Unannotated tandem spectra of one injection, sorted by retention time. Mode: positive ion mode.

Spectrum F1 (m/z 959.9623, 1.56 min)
175.9826(9)  194.0217(12)  251.0891(9)  257.9741(7)  266.9298(8)  270.0343(7)  321.1051(9)  351.9631(11)  355.1070(7)  431.9292(7)  541.9887(9)  547.8865(9)  646.9368(9)  733.9308(7)  740.8810(12)  757.0374(10)  757.9375(9)  775.9716(7)  791.4893(11)  840.4985(8)  843.0795(8)  843.4634(10)  896.0130(7)  902.0314(8)  922.0097(45)  929.0992(10)  949.9483(11)  959.9578(100)

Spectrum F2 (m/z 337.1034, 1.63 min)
135.0804(8)  155.0327(8)  157.0669(8)  177.0158(7)  199.0466(10)  218.8795(12)  232.0568(8)  234.1610(5)  234.8838(4)  239.9213(9)  256.9232(5)  263.0112(7)  267.8892(5)  273.1894(8)  292.9702(10)  299.2011(8)  304.0542(11)  306.9764(6)  308.7135(6)  310.0131(7)  315.9815(4)  316.0797(12)  319.2585(6)  321.9946(5)  328.9520(6)  330.9192(9)  333.0063(7)  337.1035(100)

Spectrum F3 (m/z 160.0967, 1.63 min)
76.0393(100)  83.0493(6)  85.0625(27)  97.9674(29)  106.9931(8)  113.9638(36)  131.9723(20)  134.9901(6)  138.0518(8)  150.0089(5)  152.9534(8)  160.0961(55)

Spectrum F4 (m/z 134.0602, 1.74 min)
99.9601(8)  106.0628(7)  106.0835(10)  116.0475(9)  134.0623(100)

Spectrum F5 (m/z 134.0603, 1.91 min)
106.9923(8)  115.9618(4)  116.9776(12)  134.0583(100)

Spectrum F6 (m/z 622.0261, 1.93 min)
155.0743(9)  204.9678(9)  236.0016(10)  245.9312(11)  249.9297(9)  250.0043(8)  266.9276(8)  271.9323(11)  276.0389(14)  291.9385(11)  298.9778(10)  299.0271(15)  309.9555(11)  314.9846(19)  382.9951(8)  394.9632(12)  402.8950(8)  431.9815(8)  436.9061(8)  447.9490(10)  455.9979(11)  468.0796(10)  477.9753(8)  497.9324(8)  532.8904(12)  540.0056(22)  564.9686(10)  622.0253(100)

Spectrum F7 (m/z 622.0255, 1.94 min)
149.9146(6)  229.9236(6)  246.9265(6)  247.9306(6)  250.9094(6)  287.9558(16)  289.9320(7)  290.9151(6)  310.9769(10)  331.9585(10)  335.9678(6)  357.8648(9)  373.9644(6)  376.9019(6)  391.9775(8)  414.9711(6)  415.9726(6)  436.8047(8)  455.9910(10)  459.1216(6)  463.1801(10)  476.1013(7)  477.1123(6)  558.0218(7)  562.7976(11)  577.6218(6)  619.5052(6)  622.0303(100)

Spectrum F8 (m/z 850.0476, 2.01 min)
257.9730(11)  258.9850(9)  266.0121(9)  291.9344(9)  307.9848(10)  319.9345(20)  431.9896(10)  452.9579(9)  473.1076(9)  484.0312(9)  486.8050(14)  545.9294(9)  563.9713(19)  584.8194(9)  597.8661(8)  655.9733(12)  666.2292(10)  675.9719(11)  709.4290(11)  738.9456(10)  747.9462(9)  751.7473(11)  763.8787(11)  794.7845(8)  808.0051(100)  809.0001(36)  810.9205(9)  850.0524(84)

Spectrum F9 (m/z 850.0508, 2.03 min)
194.9493(4)  201.0134(5)  232.9245(5)  257.9819(8)  292.9538(4)  320.9164(4)  337.9508(5)  362.0303(5)  414.9044(4)  452.9621(6)  471.9537(4)  501.0005(13)  543.9462(5)  558.9815(4)  566.9316(5)  624.9581(5)  675.9792(6)  676.0160(7)  676.9905(4)  710.8693(4)  725.8678(4)  732.7514(7)  740.7717(5)  752.0286(6)  768.8418(4)  808.0043(100)  808.9991(19)  850.0522(34)

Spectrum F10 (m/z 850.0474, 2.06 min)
81.0343(8)  175.0343(6)  225.1198(7)  227.0008(8)  234.9749(11)  246.9153(8)  257.9404(8)  257.9843(6)  302.9146(7)  345.1084(6)  447.8285(7)  451.9568(9)  543.9606(6)  544.9769(7)  553.9432(7)  563.9700(7)  585.9839(6)  597.9593(6)  653.0752(6)  675.9766(15)  691.8104(6)  710.7766(6)  761.4631(6)  807.6585(8)  807.9971(100)  809.0005(12)  816.9608(6)  850.0527(36)

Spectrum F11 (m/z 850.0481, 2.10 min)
83.0241(7)  188.9596(9)  243.9433(10)  245.9366(8)  258.9733(8)  270.0366(9)  299.9270(7)  348.9643(17)  370.0497(7)  436.9435(13)  453.9234(8)  484.8382(8)  494.8621(8)  524.1481(8)  563.9598(11)  566.0014(9)  627.8345(10)  667.9800(8)  671.8170(10)  677.9810(11)  738.8015(11)  740.8243(8)  758.6389(10)  792.0287(9)  807.9964(100)  809.0021(44)  810.0350(10)  850.0376(33)

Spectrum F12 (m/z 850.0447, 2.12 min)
215.1374(5)  216.1935(5)  236.9592(9)  255.9035(6)  258.9581(6)  276.9724(6)  309.9799(7)  319.9124(6)  329.9719(6)  331.9838(7)  339.0894(7)  386.0515(6)  431.9356(7)  471.9211(12)  595.9805(6)  635.9669(10)  654.8538(6)  675.9797(11)  693.9847(8)  694.6537(6)  754.6950(9)  788.9933(9)  801.1922(6)  807.8351(6)  807.9926(100)  809.0209(14)  810.0071(13)  850.0461(47)

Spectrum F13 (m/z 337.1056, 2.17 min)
157.0440(13)  163.0081(8)  173.0377(8)  189.0325(9)  201.0974(6)  202.0755(12)  225.0340(17)  241.0396(13)  245.0615(7)  255.0305(6)  256.9682(7)  260.9610(10)  266.9243(5)  274.8887(10)  276.0139(9)  278.9830(11)  289.0476(8)  297.9295(5)  301.0948(8)  303.1786(7)  307.9216(8)  313.2025(12)  329.0194(9)  333.0351(10)  335.0033(9)  337.1080(100)

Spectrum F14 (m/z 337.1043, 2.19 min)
80.9492(9)  122.9839(13)  134.9992(6)  143.0658(8)  154.0495(10)  158.9577(8)  161.0161(10)  204.9305(8)  216.9549(4)  227.9600(11)  236.0599(6)  242.0443(5)  253.0947(8)  255.0249(7)  256.9868(7)  281.8866(6)  332.2179(6)  332.8589(10)  337.1047(100)

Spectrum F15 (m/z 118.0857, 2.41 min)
115.1877(12)  115.4417(5)  115.5601(9)  115.5863(12)  118.0863(100)

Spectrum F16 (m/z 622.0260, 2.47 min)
83.0189(10)  90.9773(10)  148.9656(7)  184.9668(8)  227.9295(8)  236.9840(7)  245.9369(7)  246.9151(7)  252.8950(7)  253.9038(12)  274.9326(7)  301.9353(8)  333.9465(6)  376.9012(6)  391.9629(6)  411.9738(7)  413.9863(10)  428.8326(9)  436.7286(6)  455.9649(8)  457.9776(7)  463.1205(10)  477.9881(8)  508.8995(10)  510.4856(12)  540.0103(12)  577.9043(8)  622.0309(100)

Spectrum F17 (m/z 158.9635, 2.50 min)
76.0389(26)  97.9677(20)  113.9567(47)  113.9849(21)  118.9418(17)  124.9965(21)  131.9744(59)  132.0453(16)  134.0689(12)  134.9831(25)  141.0915(23)  141.9619(100)  142.9589(17)  152.9983(24)

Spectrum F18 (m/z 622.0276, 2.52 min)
186.0589(4)  257.0945(4)  274.9454(6)  287.9473(8)  290.9337(4)  290.9948(4)  296.9631(4)  310.0857(5)  311.9482(5)  318.8737(6)  330.9649(7)  332.9348(4)  351.9511(8)  352.9409(4)  366.9204(5)  371.9667(4)  379.8260(6)  414.9514(5)  429.9694(4)  435.9777(4)  477.9788(4)  478.9963(5)  501.9211(4)  540.0078(13)  556.2817(6)  558.0201(13)  586.6028(6)  622.0276(100)

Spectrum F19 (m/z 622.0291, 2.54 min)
150.9913(7)  164.9580(6)  184.9649(7)  214.9554(7)  243.9435(7)  246.0202(5)  247.9340(7)  248.9180(8)  268.9261(7)  268.9875(4)  323.9790(9)  331.9538(5)  368.9769(5)  442.0116(8)  457.9949(13)  463.9353(5)  477.8922(5)  499.9026(8)  524.9321(5)  539.9608(9)  540.0024(11)  541.0124(6)  552.3434(5)  558.0050(5)  561.0147(5)  582.8737(11)  609.8091(5)  622.0292(100)

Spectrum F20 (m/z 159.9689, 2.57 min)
90.9796(11)  97.9624(9)  113.9644(22)  115.9812(13)  131.9724(11)  141.9600(32)  144.0838(33)  146.9608(8)  153.9562(13)  159.9676(100)

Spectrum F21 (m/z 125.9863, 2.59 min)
84.9587(100)  102.9699(53)  114.0216(8)  125.9849(8)

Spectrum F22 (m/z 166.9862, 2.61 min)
84.9605(100)  102.9519(9)  102.9689(10)  120.9797(10)  125.9843(20)  143.9849(19)  162.0070(8)  166.9860(10)

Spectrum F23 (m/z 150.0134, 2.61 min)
84.9497(13)  91.9783(7)  102.9665(6)  104.0098(7)  120.9793(9)  132.0013(24)  132.9641(7)  150.0137(100)

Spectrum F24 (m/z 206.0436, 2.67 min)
101.9866(8)  132.0414(7)  133.0473(10)  162.0578(4)  178.0523(40)  179.0537(8)  181.0169(10)  189.0345(10)  206.0431(100)

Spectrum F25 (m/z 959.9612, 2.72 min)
158.9638(11)  279.9147(5)  313.9602(8)  360.9339(6)  377.1955(5)  406.8441(7)  456.6681(5)  587.7512(11)  620.0457(6)  623.9453(6)  656.9145(4)  677.9917(10)  684.7767(9)  707.8564(5)  744.8141(5)  753.8425(5)  794.7958(9)  837.4192(10)  849.5897(4)  885.8752(5)  915.1962(10)  922.0236(14)  924.0297(6)  957.9973(16)  959.9539(100)

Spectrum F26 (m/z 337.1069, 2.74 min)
80.8825(65)  80.9477(39)  120.0832(100)  149.9979(29)  166.0854(37)  170.9780(35)  173.0514(45)  191.0664(31)  193.0554(24)  197.0261(71)  200.9718(35)  214.9105(55)  219.0504(45)  226.8550(37)  229.0308(45)  245.8907(45)  250.0340(39)  257.0408(65)  261.0363(76)  283.0291(39)  303.3426(49)  304.7065(43)  313.0206(22)  328.9994(27)  335.1682(67)  335.2265(33)

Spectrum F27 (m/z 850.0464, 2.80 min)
140.0703(12)  153.9855(11)  224.0265(10)  225.9293(10)  239.0316(11)  272.1390(23)  299.9202(25)  306.9791(12)  319.9338(10)  339.9418(18)  390.9739(13)  451.9561(14)  471.9314(10)  563.9668(19)  626.0349(12)  674.7512(15)  694.9365(11)  695.9966(14)  707.9761(12)  727.5518(14)  734.0129(11)  758.9098(14)  761.5582(11)  807.4286(13)  808.0010(100)  808.5754(13)  808.9991(22)  850.0447(60)

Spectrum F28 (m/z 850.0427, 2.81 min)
175.9872(8)  228.9099(8)  243.0760(6)  296.9713(8)  339.9431(7)  403.9510(6)  480.9160(8)  508.9306(8)  523.5103(8)  544.9756(7)  564.1271(10)  564.9320(8)  655.9889(12)  668.4919(10)  671.7910(7)  675.9675(23)  682.8040(6)  689.9683(7)  693.9968(11)  695.4335(8)  695.9794(11)  701.9434(7)  718.0487(7)  732.4893(7)  807.9949(100)  809.0298(18)  810.9889(7)  850.0416(62)

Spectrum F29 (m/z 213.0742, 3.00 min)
89.0535(62)  125.9877(50)  148.9728(65)  151.0786(60)  153.0866(58)  158.0605(58)  162.0093(100)  166.1036(50)  167.1066(42)  169.0561(55)  172.0929(42)  176.9867(53)  177.0174(42)  181.0705(72)  190.0070(83)  191.0733(60)  196.1330(40)  202.0509(45)  202.0715(65)

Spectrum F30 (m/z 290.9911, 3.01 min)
106.0029(8)  115.9518(7)  116.9860(6)  118.9920(6)  127.0450(7)  138.9649(6)  139.0041(6)  149.0601(6)  152.0396(9)  200.1144(6)  204.1069(6)  211.0325(29)  211.0814(7)  221.0193(7)  223.0296(5)  227.0225(6)  229.0408(8)  229.1337(6)  237.0341(6)  244.1503(6)  247.0650(7)  247.0975(6)  263.0761(8)  266.0240(7)  272.0942(6)  275.0633(9)  289.1239(11)  290.9922(100)

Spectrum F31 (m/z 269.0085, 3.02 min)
112.1098(7)  119.0722(5)  149.0484(7)  168.9460(6)  170.9620(5)  171.0423(14)  171.1582(4)  172.0424(7)  179.0857(4)  184.0960(11)  189.0543(100)  203.0847(6)  204.1210(5)  229.0346(12)  232.1251(4)  248.0826(3)  249.2195(7)  250.1072(5)  250.1579(5)  251.1442(5)  267.2229(6)  269.0066(76)

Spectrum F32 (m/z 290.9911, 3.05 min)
100.0197(10)  125.9322(8)  127.0399(10)  133.1026(9)  137.0214(14)  141.0583(9)  183.0598(10)  187.0076(12)  191.0768(8)  200.0949(8)  211.0369(51)  224.0465(12)  229.0311(7)  230.0177(9)  230.0478(8)  241.0894(14)  250.8927(7)  251.9621(10)  256.0899(13)  268.0081(14)  273.0620(10)  275.0451(8)  283.0269(8)  286.9937(10)  287.0468(8)  289.0864(8)  289.1163(12)  290.9904(100)

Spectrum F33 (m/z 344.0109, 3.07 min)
74.8880(13)  134.0239(12)  164.0383(13)  180.0993(12)  195.0061(12)  205.0191(12)  206.0183(11)  220.0261(11)  220.9933(26)  221.0800(12)  223.0272(71)  234.9731(14)  238.7560(11)  239.0014(46)  240.0052(17)  240.1871(12)  241.0360(52)  257.0297(11)  267.1020(17)  282.1400(11)  302.9824(27)  304.9837(16)  318.9580(32)  320.0031(11)  320.9921(100)  336.9741(48)  338.9649(14)  341.2739(12)

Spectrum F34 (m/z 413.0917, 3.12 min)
113.1104(7)  119.0308(5)  121.0626(17)  122.0616(5)  130.0577(7)  136.0616(49)  137.0704(6)  147.0486(16)  149.0604(65)  162.0534(43)  166.0623(5)  167.0752(7)  168.0729(9)  185.1196(5)  187.1168(7)  190.0538(5)  208.0311(6)  208.0609(26)  226.0484(5)  229.0160(8)  231.0432(6)  236.0969(10)  267.0479(6)  281.0982(100)  282.0598(7)  282.1042(22)  308.1971(5)  378.1152(5)

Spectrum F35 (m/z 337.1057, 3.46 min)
108.9604(5)  127.1125(9)  147.0812(10)  149.1304(9)  154.0880(6)  181.1091(7)  183.1046(6)  186.9255(7)  201.9928(7)  208.0393(7)  213.0496(7)  216.9946(10)  222.0611(8)  240.0116(9)  247.0839(7)  256.0522(7)  268.0799(10)  272.0204(6)  275.1414(6)  281.0815(5)  283.0917(12)  289.0370(6)  298.1109(11)  318.1625(6)  321.3025(8)  324.0875(7)  328.2424(5)  337.1028(100)

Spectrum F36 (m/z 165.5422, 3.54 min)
84.9595(25)  85.0293(10)  95.0508(11)  103.0539(11)  113.9617(7)  125.9779(8)  127.9777(7)  129.9681(9)  130.0146(13)  131.9742(10)  132.0412(39)  133.0442(11)  143.0280(19)  145.0475(14)  146.0573(21)  147.0597(10)  148.1304(5)  149.0924(11)  150.0754(17)  151.9619(6)  153.0171(45)  153.1884(15)  154.0358(100)  156.1261(10)  162.0188(58)  163.0367(23)  163.0660(13)

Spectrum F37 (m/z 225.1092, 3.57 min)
85.0618(5)  91.0508(6)  113.9569(7)  119.0830(10)  122.1031(6)  126.0438(8)  144.9938(4)  146.9813(8)  149.0973(4)  152.9868(4)  159.9733(6)  167.1045(8)  175.0603(8)  180.1020(7)  181.0500(6)  181.0817(8)  182.9329(8)  182.9643(4)  189.0913(12)  191.0959(16)  196.0954(5)  201.0311(5)  206.0418(8)  207.1451(9)  209.1048(7)  225.1082(100)

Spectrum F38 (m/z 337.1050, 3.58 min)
115.0697(6)  116.0491(10)  118.0630(13)  119.0626(14)  121.0883(7)  130.0700(11)  144.0470(19)  159.0656(8)  162.0180(7)  162.0545(100)  163.0601(11)  165.0221(6)  191.9697(6)  210.8961(9)  211.0249(6)  213.0202(7)  214.0691(9)  218.9892(8)  221.1317(6)  223.0063(6)  229.0408(6)  251.9926(7)  291.2043(9)  295.1454(7)  310.0268(8)  320.1793(7)  323.1618(7)  337.1066(59)

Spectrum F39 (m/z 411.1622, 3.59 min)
185.0667(2)  186.0244(2)  187.0658(2)  195.0561(2)  203.0555(2)  207.0878(1)  208.0997(1)  219.1144(1)  220.0773(1)  223.0499(2)  227.9711(2)  228.0626(5)  238.1013(2)  240.0577(3)  249.1081(2)  304.1508(2)  308.0096(2)  314.1314(2)  315.0911(2)  322.9713(2)  327.8544(2)  330.9524(2)  339.0424(2)  347.2540(2)  349.1252(2)  361.0820(2)  409.1184(2)  411.1636(100)

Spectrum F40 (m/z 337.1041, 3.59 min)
83.0208(10)  109.0631(7)  118.0648(38)  119.0707(6)  121.0461(7)  131.0864(6)  134.0590(6)  144.0425(19)  146.0948(6)  151.0991(10)  162.0542(100)  163.0543(5)  220.8656(6)  232.0787(12)  251.1628(6)  253.0791(6)  259.1139(6)  276.0738(5)  279.1348(6)  279.1602(7)  294.9206(7)  295.1389(9)  299.0751(5)  320.0004(6)  320.0780(10)  321.1386(6)  335.2248(7)  337.1037(53)

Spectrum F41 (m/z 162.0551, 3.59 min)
103.9796(10)  116.0512(15)  117.0544(6)  118.0637(60)  119.0358(8)  119.0667(10)  138.9832(8)  139.0476(8)  143.9713(8)  144.0467(12)  158.0368(9)  159.0523(11)  162.0568(100)

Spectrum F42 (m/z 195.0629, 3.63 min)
99.9869(13)  121.0286(100)  122.0288(11)  123.0644(13)  135.0480(11)  163.0403(11)  173.0654(20)  175.8196(9)  181.0609(11)  191.0298(5)  193.0281(12)  195.0610(76)

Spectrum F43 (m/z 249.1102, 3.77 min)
99.0870(3)  123.0856(3)  130.0612(2)  142.1039(1)  142.1216(2)  170.1136(1)  172.0736(4)  174.0593(2)  177.1521(2)  189.1120(2)  203.0779(1)  204.0096(1)  219.0128(2)  220.0974(4)  224.0374(1)  227.0910(3)  231.1384(1)  233.0165(1)  233.0605(2)  233.0881(2)  234.0868(1)  249.1094(100)

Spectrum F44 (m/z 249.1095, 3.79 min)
172.0816(18)  174.0591(7)  205.0351(6)  207.0983(6)  210.1149(6)  220.0870(9)  230.0703(5)  233.0727(7)  241.0170(7)  242.2878(8)  249.1086(100)

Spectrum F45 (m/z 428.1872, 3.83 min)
137.0198(2)  181.0678(2)  199.0754(4)  203.0527(4)  227.0729(3)  248.1256(22)  250.1438(5)  255.0237(3)  255.0659(100)  256.0682(9)  428.1900(64)

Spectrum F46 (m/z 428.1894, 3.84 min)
199.0768(2)  203.0544(3)  248.1298(9)  250.1382(4)  255.0661(100)  256.0673(8)  428.1877(22)

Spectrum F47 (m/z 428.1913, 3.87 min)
140.9343(8)  162.0840(6)  176.0826(6)  178.0479(6)  199.0749(11)  200.0824(5)  213.0103(6)  225.1110(5)  239.0791(6)  248.1275(30)  251.1267(9)  254.1342(5)  255.0652(100)  255.1226(6)  256.0724(5)  257.0753(6)  267.1203(8)  271.0958(5)  279.9441(5)  281.0359(7)  287.1600(5)  318.1502(6)  337.9977(6)  352.0998(6)  353.1425(6)  366.0527(5)  371.1228(6)  428.1912(37)

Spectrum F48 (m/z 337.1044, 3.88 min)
155.1062(12)  159.0102(11)  180.1293(10)  189.0709(11)  191.1178(25)  198.0621(8)  205.0706(10)  217.0039(10)  219.0656(9)  223.1506(10)  241.0998(14)  245.0721(11)  254.7249(12)  255.1513(8)  259.1047(14)  263.0139(13)  265.1616(15)  278.1014(8)  278.2156(12)  296.1640(18)  301.1802(10)  304.2061(8)  307.1205(14)  322.0735(10)  335.0789(10)  335.1459(10)  335.1748(10)  337.1062(100)

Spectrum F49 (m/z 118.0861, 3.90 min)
106.5321(17)  107.0164(17)  116.5071(15)  118.0845(100)

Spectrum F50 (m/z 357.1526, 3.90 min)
114.0689(10)  164.0702(7)  169.0885(8)  171.1144(8)  179.0087(6)  181.0844(10)  182.0863(6)  185.0157(7)  192.1367(9)  194.9547(6)  195.0976(58)  196.1353(7)  208.0057(7)  208.0375(6)  224.9329(11)  225.0786(7)  228.9954(7)  230.1160(6)  234.0381(7)  234.1455(11)  240.9152(7)  254.0690(7)  264.0724(9)  266.9183(7)  287.2034(8)  305.0045(7)  355.2866(8)  357.1519(100)

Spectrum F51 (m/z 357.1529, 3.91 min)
134.0626(5)  142.0764(6)  151.0410(5)  153.0464(6)  157.0205(5)  160.1199(5)  171.1160(7)  175.1017(6)  179.1004(4)  185.0364(6)  194.9783(6)  195.0992(50)  196.1050(9)  234.0365(5)  252.0960(4)  253.1278(7)  266.0154(6)  280.0448(6)  280.2222(5)  282.0493(7)  285.1076(5)  298.0005(5)  316.0635(7)  321.0328(5)  325.1675(5)  355.1600(18)  355.2785(5)  357.1529(100)

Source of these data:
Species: Mus musculus
MS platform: Bruker impact HD (Q-TOF)
Material: urine
Time: embryonic day 17.5
Study: Maternal and fetal metabolites during MIA (mouse) Streptomycin/control E17.5
